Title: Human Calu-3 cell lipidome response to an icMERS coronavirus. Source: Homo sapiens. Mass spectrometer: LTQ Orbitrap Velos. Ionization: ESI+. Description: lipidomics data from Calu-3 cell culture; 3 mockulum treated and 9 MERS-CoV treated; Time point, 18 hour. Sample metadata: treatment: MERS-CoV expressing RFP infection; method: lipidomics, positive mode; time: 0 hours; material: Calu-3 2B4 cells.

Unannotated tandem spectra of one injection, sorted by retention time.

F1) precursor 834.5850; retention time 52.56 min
184.0006: 999
185.0073: 256
186.0130: 87
207.9023: 39
627.6973: 37
649.6112: 204
736.7236: 24
747.6827: 75

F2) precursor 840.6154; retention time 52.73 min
627.6962: 23
629.6152: 66
641.6856: 21
653.6561: 83
654.6730: 148
655.6728: 999
781.6140: 31
782.6671: 475
822.8558: 28

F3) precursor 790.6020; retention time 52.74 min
184.0075: 567
524.3831: 57
577.6108: 174
591.6483: 137
603.6151: 45
604.6597: 69
605.6485: 904
649.6031: 174
692.5771: 163
730.6961: 37
731.9437: 87
732.6719: 999

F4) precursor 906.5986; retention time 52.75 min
308.0663: 112
429.2267: 76
478.4442: 148
526.3441: 437
527.4149: 108
528.5326: 54
599.6832: 51
650.3879: 287
824.8497: 59
846.5112: 999
847.5973: 296
872.7557: 56
888.9940: 178
889.8228: 88

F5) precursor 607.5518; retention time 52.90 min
135.0276: 100
149.0501: 83
247.2020: 147
248.2443: 170
249.2158: 102
265.2348: 909
266.2229: 999
267.2398: 580
268.2335: 341
321.2838: 210
322.2914: 274
323.2765: 90
532.5975: 243
533.5852: 121

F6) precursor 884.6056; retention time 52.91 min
184.1007: 164
478.3784: 152
502.4378: 210
504.4976: 96
605.6926: 114
628.5276: 172
630.4347: 83
690.6602: 121
824.5320: 999
825.6083: 204
826.7551: 77
866.1401: 128
866.8250: 214
867.6570: 156

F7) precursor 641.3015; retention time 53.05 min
249.2211: 69
267.2648: 931
339.9991: 381
621.6066: 24
623.5006: 216
624.3322: 999

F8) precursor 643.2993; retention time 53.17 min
249.2634: 42
267.1816: 470
268.2157: 142
269.2285: 145
340.0472: 123
341.0650: 47
341.9721: 125
359.4388: 31
624.8765: 54
626.2283: 999

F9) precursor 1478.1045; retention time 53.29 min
720.6097: 868
734.6258: 141
758.6093: 999
772.6155: 156
903.6577: 45
941.6681: 74
1419.0396: 65

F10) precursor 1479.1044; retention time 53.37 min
720.5961: 603
721.6147: 792
722.6068: 395
734.6906: 60
735.7297: 78
736.7411: 69
758.6420: 529
759.6290: 999
760.6262: 556
772.6768: 95
773.7018: 128
774.7584: 103
942.5905: 70
1421.0542: 101

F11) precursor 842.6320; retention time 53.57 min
183.9410: 158
627.6666: 22
628.7247: 53
629.6001: 109
631.6978: 24
655.5978: 127
656.6298: 200
657.6147: 999
659.4990: 21
782.5848: 59
783.5329: 150
784.6181: 312
824.6813: 63

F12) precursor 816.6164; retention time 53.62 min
184.0016: 71
603.6433: 84
605.7238: 681
617.6572: 42
629.6393: 60
630.7607: 89
631.6642: 999
675.6289: 88
718.6505: 92
756.6571: 22
757.6591: 139
758.6755: 127
798.7551: 27
799.8087: 23

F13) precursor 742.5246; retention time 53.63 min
95.0849: 49
119.0850: 35
146.9814: 145
184.0727: 999
203.1788: 38
313.2726: 163
314.2762: 228
315.2787: 108
537.4855: 86
559.4675: 95
599.5023: 38
600.5048: 56
601.5076: 475
683.4592: 36

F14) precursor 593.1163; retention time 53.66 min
147.0652: 123
149.0444: 219
163.0600: 191
221.0837: 120
237.0784: 118
281.0499: 69
297.0450: 43
326.9643: 57
371.0636: 67
400.9829: 999
416.9781: 93
418.9936: 200
489.0538: 55
505.0481: 36

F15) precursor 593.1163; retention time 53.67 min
401.0631: 360
415.0936: 41
489.1321: 999
505.1207: 102
574.6450: 36
575.5503: 21

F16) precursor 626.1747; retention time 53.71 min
147.0650: 115
149.0443: 228
163.0600: 185
221.0834: 106
237.0782: 120
281.0500: 58
297.0451: 46
326.9644: 49
344.9742: 48
371.0635: 74
400.9828: 999
416.9778: 97
418.9937: 213
489.0551: 47

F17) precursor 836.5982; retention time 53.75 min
183.9583: 939
184.9463: 226
185.9327: 72
207.9151: 26
629.6024: 31
651.5594: 999
738.5976: 30
749.5248: 60
754.5847: 34
818.6827: 22

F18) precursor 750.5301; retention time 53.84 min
183.9775: 179
184.9841: 89
185.9913: 71
359.2893: 156
360.2716: 257
361.2590: 185
364.2778: 32
388.3834: 30
389.3612: 69
390.2903: 694
391.2958: 999
392.3021: 633
609.5748: 141
732.6054: 299

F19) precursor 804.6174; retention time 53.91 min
95.0848: 34
102.0544: 23
124.9994: 26
146.9812: 191
184.0726: 999
313.2723: 44
599.5008: 67
605.5476: 259
621.4821: 383
745.4760: 50

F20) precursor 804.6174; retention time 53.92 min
183.9554: 37
605.5788: 999
621.4892: 46
649.5298: 71
744.5739: 35
745.5719: 320
746.6119: 656
761.4374: 25

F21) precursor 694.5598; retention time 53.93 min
124.9994: 62
184.0726: 999
185.0762: 256
186.0770: 109

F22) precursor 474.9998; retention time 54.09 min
141.1086: 102
148.9426: 148
155.0216: 100
303.1912: 154
363.3081: 94
417.3630: 106
418.2432: 324
419.2678: 540
425.4704: 105
439.3530: 99
456.4397: 239
457.4350: 734
458.9180: 999
459.9961: 245

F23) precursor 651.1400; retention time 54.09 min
147.0653: 336
149.0445: 591
207.0317: 161
221.0838: 999
225.0423: 212
239.0943: 205
281.0502: 175
285.0092: 125
341.0169: 350
355.0688: 272
359.0278: 160
400.9831: 591
418.9937: 130
475.0019: 293

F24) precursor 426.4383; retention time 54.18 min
170.0969: 60
198.1000: 96
268.3267: 88
296.3138: 211
301.2424: 57
339.2234: 52
366.2450: 105
367.2843: 72
368.3280: 74
384.3834: 53
391.4497: 65
397.4388: 54
408.4242: 999
409.3523: 471

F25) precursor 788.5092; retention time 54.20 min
120.9657: 292
164.0079: 434
184.0728: 559
185.0765: 74
186.0772: 74
339.2885: 137
441.2365: 41
463.2208: 65
603.5328: 107
625.5172: 248
647.4990: 999
648.5045: 51
665.5092: 41
745.4760: 68

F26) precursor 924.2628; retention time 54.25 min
147.0652: 70
149.0444: 140
207.0315: 55
221.0839: 83
223.0629: 126
225.0419: 97
266.9981: 258
281.0499: 345
285.0086: 269
299.0602: 165
341.0164: 523
355.0684: 999
359.0271: 276
429.0874: 92

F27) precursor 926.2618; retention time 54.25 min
149.0447: 160
223.0633: 194
266.9979: 280
281.0500: 371
285.0092: 256
299.0598: 160
341.0165: 533
342.0182: 212
343.0146: 246
355.0683: 999
356.0696: 507
357.0663: 515
359.0280: 224
361.0261: 117

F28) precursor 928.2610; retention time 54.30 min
223.0634: 186
266.9984: 218
268.9955: 167
281.0501: 292
283.0471: 215
285.0082: 280
341.0150: 299
342.0162: 217
343.0139: 432
355.0678: 658
356.0683: 561
357.0661: 999
358.0664: 320
361.0217: 188

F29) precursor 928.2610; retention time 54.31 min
355.0789: 162
356.0634: 142
357.0573: 287
358.0964: 95
371.0811: 94
373.0822: 113
429.0671: 171
430.1333: 175
431.0920: 464
432.1097: 212
433.0894: 161
447.0631: 105
892.4271: 273
893.2140: 999

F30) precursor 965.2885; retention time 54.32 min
538.6070: 474
649.5884: 289
658.8063: 315
704.6362: 583
780.5759: 442
806.7015: 332
868.6378: 403
885.7972: 356
888.8812: 289
905.7425: 304
936.8928: 342
938.7094: 551
946.7591: 999
947.7437: 398

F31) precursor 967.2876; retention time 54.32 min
463.3424: 261
465.3597: 238
477.3457: 217
551.3111: 237
650.6394: 389
727.5256: 306
772.8638: 475
773.6851: 849
780.8179: 194
883.8994: 189
924.0709: 199
930.7579: 190
948.6635: 708
949.8952: 999

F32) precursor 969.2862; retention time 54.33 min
645.2000: 177
774.5348: 305
785.3940: 227
786.6097: 229
806.5668: 246
807.3985: 277
821.1788: 915
822.2256: 336
909.8117: 184
933.7828: 206
950.5604: 181
951.8397: 519
953.0510: 999
954.1154: 559

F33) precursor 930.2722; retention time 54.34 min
895.3853: 999

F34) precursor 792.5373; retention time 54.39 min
184.0415: 225
605.7153: 20
606.7104: 44
607.6851: 128
651.6310: 999

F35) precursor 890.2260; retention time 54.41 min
282.9622: 397
355.1540: 261
356.1934: 221
429.1520: 276
430.1907: 306
691.4865: 210
705.6543: 999
789.6035: 214
807.7349: 718
808.6909: 970
829.8229: 224
830.8156: 240
831.6909: 254
872.7833: 430

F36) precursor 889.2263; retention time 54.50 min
146.9814: 249
184.0729: 335
223.1302: 64
269.2330: 63
283.0177: 999
284.0205: 170
433.0897: 74
535.7308: 59
602.5170: 88
607.5425: 71
624.4984: 138
672.3004: 60
733.6483: 72
761.6105: 64

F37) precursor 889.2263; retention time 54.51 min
282.9814: 614
284.0017: 70
355.1082: 48
429.1022: 133
606.6692: 211
607.7290: 102
628.6514: 148
629.7374: 80
806.6544: 592
807.6196: 999
828.4680: 65
829.5818: 76
870.8284: 106
871.8619: 218

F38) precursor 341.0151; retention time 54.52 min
73.0601: 25
81.0022: 47
95.0737: 42
97.1173: 42
109.1323: 31
111.1086: 36
123.0534: 38
267.2654: 67
285.3199: 112
322.6968: 22
323.3556: 39
325.0124: 999
326.1011: 24

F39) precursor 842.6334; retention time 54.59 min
95.0847: 35
104.1073: 29
146.9808: 65
152.8744: 20
184.0726: 999
306.0083: 21
307.0081: 24
308.0037: 168
310.0025: 49
464.3494: 70
657.5721: 148
659.4991: 127
783.5156: 53

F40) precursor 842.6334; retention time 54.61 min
184.0608: 28
464.5005: 70
629.7341: 65
631.7162: 25
655.6887: 124
656.6741: 158
657.6677: 999
701.7067: 54
741.5735: 32
744.8151: 29
782.7097: 33
783.6013: 345
784.6899: 116
824.7585: 59

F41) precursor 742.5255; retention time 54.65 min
184.0147: 179
601.5909: 999
682.5734: 161
683.5582: 73

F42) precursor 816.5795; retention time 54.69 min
183.9808: 999
464.4960: 24
506.5151: 27
550.4216: 152
605.6364: 142
630.7304: 41
631.6697: 690
633.5815: 20
675.6349: 150
718.6182: 72
756.6291: 231
757.5986: 950
773.6995: 52

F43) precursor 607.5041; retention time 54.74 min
135.0244: 27
169.0804: 27
211.0620: 30
261.3046: 48
265.2084: 90
266.2654: 65
267.2401: 61
277.2244: 38
279.2310: 999
281.2435: 28
293.2071: 27
309.2602: 42
551.3109: 279
589.5317: 149

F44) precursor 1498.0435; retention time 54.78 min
365.4492: 88
730.8243: 101
731.7546: 332
732.6860: 848
746.7697: 123
748.6664: 201
749.6814: 235
750.5708: 121
766.6401: 999
767.7429: 371
780.7498: 239
792.7838: 192
949.6688: 370
950.7615: 359

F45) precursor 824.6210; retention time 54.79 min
183.9466: 599
185.0344: 118
186.0007: 70
221.8842: 44
464.4225: 197
625.5233: 281
639.6802: 999
683.7208: 61
723.5765: 140
742.5968: 201
764.7109: 54
765.5456: 236
766.5826: 343
806.7282: 141

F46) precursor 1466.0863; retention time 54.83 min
718.6786: 322
719.7226: 550
720.6612: 421
731.6812: 309
732.6887: 899
733.7906: 131
734.7306: 999
735.6631: 489
746.6630: 411
747.6850: 562
748.6970: 346
917.7671: 450
918.7217: 505
1407.3116: 113

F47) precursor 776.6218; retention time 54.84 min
124.9993: 26
184.0726: 999
185.0763: 149
186.0770: 133
187.0808: 27

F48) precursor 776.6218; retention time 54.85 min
183.9823: 143
185.0283: 29
186.0105: 32
390.4096: 47
391.3512: 28
392.3256: 26
577.6082: 706
591.6228: 999
607.5578: 97
635.7141: 119
717.6056: 29
718.6442: 80
733.5286: 28
758.5699: 42

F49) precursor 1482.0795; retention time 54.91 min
716.6724: 784
734.6685: 545
735.6813: 918
736.7767: 482
745.7770: 182
746.7568: 589
747.7286: 999
748.7264: 452
749.7488: 186
750.8011: 134
764.7877: 126
766.5988: 810
930.7098: 133
1423.2178: 152

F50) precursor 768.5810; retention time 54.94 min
183.9859: 999
184.9535: 110
185.9507: 26
527.3625: 36
627.5641: 130
708.5686: 55
709.5438: 130

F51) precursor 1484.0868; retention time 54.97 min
692.5463: 40
716.7205: 45
717.7970: 39
718.6702: 999
732.7333: 134
742.6818: 480
766.6396: 682
768.8029: 99
780.6683: 175
792.6885: 45
901.7811: 47
925.7271: 42
949.7456: 67
1425.0979: 89

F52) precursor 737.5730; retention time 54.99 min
124.9994: 28
184.0727: 999
185.0763: 348
186.0771: 277
187.0804: 32

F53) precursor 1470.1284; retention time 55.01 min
734.7343: 619
735.6890: 999
736.6477: 565
748.6864: 85
749.7117: 147
750.6855: 84
917.7761: 30
918.7703: 59
919.7318: 39
1411.1915: 53

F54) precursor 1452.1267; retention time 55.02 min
716.7234: 39
717.9767: 85
718.6965: 999
719.6555: 48
732.7096: 115
734.6453: 690
735.6554: 69
748.7115: 140
901.7058: 31
917.7102: 105
1393.1840: 49

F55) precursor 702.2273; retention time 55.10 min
223.0635: 407
225.0434: 339
266.9984: 610
268.9957: 393
281.0502: 999
283.0476: 498
285.0089: 623
287.0064: 334
299.0607: 423
341.0157: 399
343.0138: 459
355.0685: 554
356.0690: 386
357.0666: 684

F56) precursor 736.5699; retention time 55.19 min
124.9993: 26
184.0726: 999
185.0762: 258
186.0770: 106

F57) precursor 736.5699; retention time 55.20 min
184.0023: 999
185.0048: 328
186.0033: 133
378.2989: 27

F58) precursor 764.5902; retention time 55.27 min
124.9994: 39
184.0727: 999
185.0763: 417
186.0770: 446
187.0804: 92

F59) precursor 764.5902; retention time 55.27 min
183.9843: 999
184.9676: 466
185.9474: 499
186.9719: 127
188.0320: 25
705.4680: 224

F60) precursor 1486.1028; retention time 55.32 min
502.7467: 183
599.5991: 119
718.7831: 690
726.8256: 253
732.8698: 112
742.7527: 360
744.7205: 988
756.7173: 174
768.7281: 999
771.0295: 100
782.6925: 728
794.7832: 128
908.9111: 124
1424.8730: 117

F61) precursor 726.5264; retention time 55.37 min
266.3290: 22
267.2594: 27
361.2886: 174
362.2892: 334
363.2993: 201
364.2977: 760
365.2866: 999
366.2872: 487
601.6442: 58
602.6532: 29
667.5875: 24
707.6040: 112
708.6027: 334

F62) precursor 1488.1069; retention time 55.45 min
526.3384: 69
599.5690: 81
723.5751: 100
728.6143: 734
744.6774: 999
758.6208: 118
769.6490: 143
770.7079: 129
782.6542: 565
783.7836: 85
784.6642: 66
884.5627: 75
885.8544: 151
1429.1736: 106

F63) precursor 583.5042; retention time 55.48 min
135.0458: 45
149.0911: 43
201.0984: 55
203.1367: 77
261.2161: 46
267.2840: 55
269.2139: 183
277.2072: 65
279.2487: 999
285.1895: 147
287.2053: 48
491.5332: 120
509.5432: 75
565.5524: 277

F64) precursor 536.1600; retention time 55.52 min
147.0654: 198
149.0445: 341
167.0550: 26
221.0840: 133
223.0633: 95
239.0945: 26
281.0504: 999
299.0608: 453
326.9649: 138
341.0171: 168
344.9755: 108
359.0278: 75
415.0358: 452
503.1060: 27

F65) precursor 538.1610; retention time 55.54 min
147.0656: 326
149.0448: 569
221.0844: 183
281.0512: 999
282.0514: 739
283.0484: 922
299.0612: 440
300.0620: 315
301.0591: 412
343.0155: 204
415.0365: 193
416.0371: 427
417.0342: 885
505.1056: 139

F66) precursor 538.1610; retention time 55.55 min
222.0441: 20
280.8916: 20
298.7621: 27
416.4342: 26
417.4389: 36
503.8654: 118
504.4813: 855
505.2252: 939
519.7767: 205
520.3970: 902
521.0794: 999

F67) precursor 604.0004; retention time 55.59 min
135.0386: 126
151.0435: 154
247.2910: 126
267.3041: 127
319.3159: 295
320.2751: 152
321.3380: 131
340.3556: 211
341.3388: 330
475.4164: 124
545.4571: 174
585.6371: 999
586.6022: 570
587.5407: 160

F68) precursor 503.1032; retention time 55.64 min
147.0652: 481
149.0443: 739
167.0548: 53
221.0836: 281
239.0939: 52
281.0500: 999
299.0604: 461
326.9644: 358
341.0166: 255
344.9749: 297
359.0272: 117
415.0352: 490

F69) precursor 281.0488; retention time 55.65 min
73.0466: 160
99.9949: 101
157.0804: 136
184.1347: 116
198.2109: 182
205.0808: 169
206.9879: 56
234.7823: 138
265.0808: 837
267.0355: 999
269.0841: 291

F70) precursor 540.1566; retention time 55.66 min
147.0651: 205
149.0443: 341
151.0411: 295
281.0501: 267
282.0507: 282
283.0472: 999
284.0481: 302
285.0443: 360
301.0579: 454
302.0581: 149
303.0551: 180
417.0337: 213
418.0333: 173
419.0313: 619

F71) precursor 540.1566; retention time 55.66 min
281.0128: 29
282.0327: 32
283.0250: 120
283.9942: 49
285.0083: 50
506.1615: 46
507.1165: 444
522.2130: 88
523.1149: 999

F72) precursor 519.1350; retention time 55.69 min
147.0652: 293
149.0445: 492
207.0315: 35
221.0838: 142
223.0636: 47
225.0423: 61
265.0179: 31
281.0503: 999
299.0607: 428
326.9646: 245
341.0165: 106
344.9754: 191
359.0263: 48
415.0338: 53

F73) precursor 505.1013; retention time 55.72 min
147.0651: 676
149.0443: 999
149.0617: 204
151.0410: 295
221.0836: 283
281.0501: 714
282.0503: 344
283.0472: 870
299.0605: 323
301.0578: 345
328.9625: 382
343.0141: 275
346.9724: 291
417.0332: 670

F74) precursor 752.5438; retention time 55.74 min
361.2644: 76
362.3168: 135
363.2991: 91
364.2793: 804
365.2892: 999
366.2749: 540
387.3077: 256
388.3143: 526
389.3015: 380
390.2882: 333
391.2943: 548
392.2881: 278
693.4947: 58
734.6002: 546

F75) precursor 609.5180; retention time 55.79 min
201.2247: 45
203.1513: 50
213.1462: 53
269.0443: 74
277.3397: 46
279.2271: 999
285.2503: 62
287.3286: 53
305.2585: 261
311.2223: 98
355.1127: 47
517.5587: 50
535.5604: 66
591.5342: 344

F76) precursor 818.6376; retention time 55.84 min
183.9647: 999
504.3674: 85
552.3097: 68
605.5824: 239
631.6550: 28
632.6250: 21
633.6322: 304
677.4290: 244
695.5829: 37
720.5120: 49
758.6077: 58
759.5707: 394
760.6282: 456
800.6650: 35

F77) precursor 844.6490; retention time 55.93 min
184.0614: 78
535.2445: 22
631.7178: 68
659.7757: 360
661.7137: 48
683.1345: 29
703.6218: 41
746.5583: 25
756.9834: 61
784.6653: 142
785.6085: 999
786.6854: 820
826.7812: 51

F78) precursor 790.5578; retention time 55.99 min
183.9806: 370
184.9666: 164
185.9796: 145
186.9810: 38
605.6005: 999
649.5129: 73
731.5359: 480
747.4870: 72

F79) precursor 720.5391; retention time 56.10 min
184.0726: 999
185.0763: 132
186.0774: 45
577.5177: 34
578.5193: 50
579.5232: 374

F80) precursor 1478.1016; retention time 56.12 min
691.6580: 49
692.6391: 339
706.7257: 117
718.5855: 999
732.6254: 124
734.6710: 77
744.6690: 128
746.7754: 58
760.6055: 895
774.7100: 187
786.7409: 342
800.7645: 58
943.7209: 58
1419.0177: 73

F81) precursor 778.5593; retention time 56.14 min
292.2245: 20
293.3271: 24
387.2614: 203
388.2804: 402
389.2720: 255
390.2620: 672
391.2526: 999
392.2456: 507
637.5656: 46
719.5187: 114
759.5917: 45
760.5598: 321

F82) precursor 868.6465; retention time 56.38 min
464.5116: 29
586.4002: 30
655.5787: 53
669.7104: 43
682.6677: 25
683.7081: 529
685.4663: 46
770.7029: 23
781.5330: 36
783.7029: 48
808.5618: 131
809.6194: 176
810.6361: 999
850.6804: 91

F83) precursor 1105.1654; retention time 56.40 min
966.1473: 37
967.1342: 229
981.2249: 83
982.0831: 50
983.1284: 297
997.0557: 59
998.2588: 170
999.1642: 999
1000.1813: 36
1041.1719: 54
1055.1260: 303
1070.5460: 109
1071.2209: 497
1089.2283: 153

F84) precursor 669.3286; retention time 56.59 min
277.3122: 117
295.2837: 999
340.0432: 392
650.2208: 42
650.8959: 21
651.7257: 199
652.3566: 771

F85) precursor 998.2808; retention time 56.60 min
266.9806: 122
281.0116: 326
298.9976: 62
341.0170: 245
355.0703: 569
371.1318: 334
429.0829: 999
445.1204: 233
503.1228: 891
519.1526: 78
741.3069: 61
961.7809: 57
962.6788: 317
963.2953: 945

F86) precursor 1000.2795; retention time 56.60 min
281.0738: 351
341.0887: 184
355.0441: 453
357.0521: 265
371.0835: 273
429.0553: 570
430.1068: 350
431.0817: 414
447.1282: 186
503.0812: 385
504.1201: 288
505.1902: 448
964.7077: 769
965.3231: 999

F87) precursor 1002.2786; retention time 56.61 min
355.1136: 169
357.1412: 197
373.2554: 113
430.1439: 196
431.1535: 263
432.1160: 240
433.1505: 108
503.2815: 98
504.2728: 107
505.2259: 211
506.2433: 140
507.1569: 160
966.0447: 231
967.1954: 999

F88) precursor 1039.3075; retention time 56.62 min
330.9720: 293
390.0616: 359
450.0936: 226
600.7632: 338
806.6832: 437
825.9941: 264
853.1441: 275
858.6991: 999
980.6971: 624
997.7903: 270
1004.2772: 308
1021.7993: 249
1022.9665: 380
1025.1604: 399

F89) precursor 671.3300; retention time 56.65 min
295.2920: 589
296.3144: 221
297.3046: 254
340.0997: 112
341.1058: 103
342.0508: 191
651.7374: 27
652.9346: 88
654.2730: 999

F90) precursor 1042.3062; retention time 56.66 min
415.6907: 288
436.3963: 259
603.4892: 236
606.6993: 682
701.1379: 298
767.7029: 236
827.7632: 354
858.7585: 321
895.1721: 367
901.8616: 275
982.1151: 240
1011.2820: 515
1025.1715: 249
1027.2687: 999

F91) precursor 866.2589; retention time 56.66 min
281.0816: 83
355.1278: 535
356.1183: 254
357.1160: 365
371.1352: 90
429.1586: 107
431.1349: 125
445.2711: 85
447.1719: 117
503.1550: 109
505.1608: 178
579.1595: 99
817.1319: 999
831.2715: 287
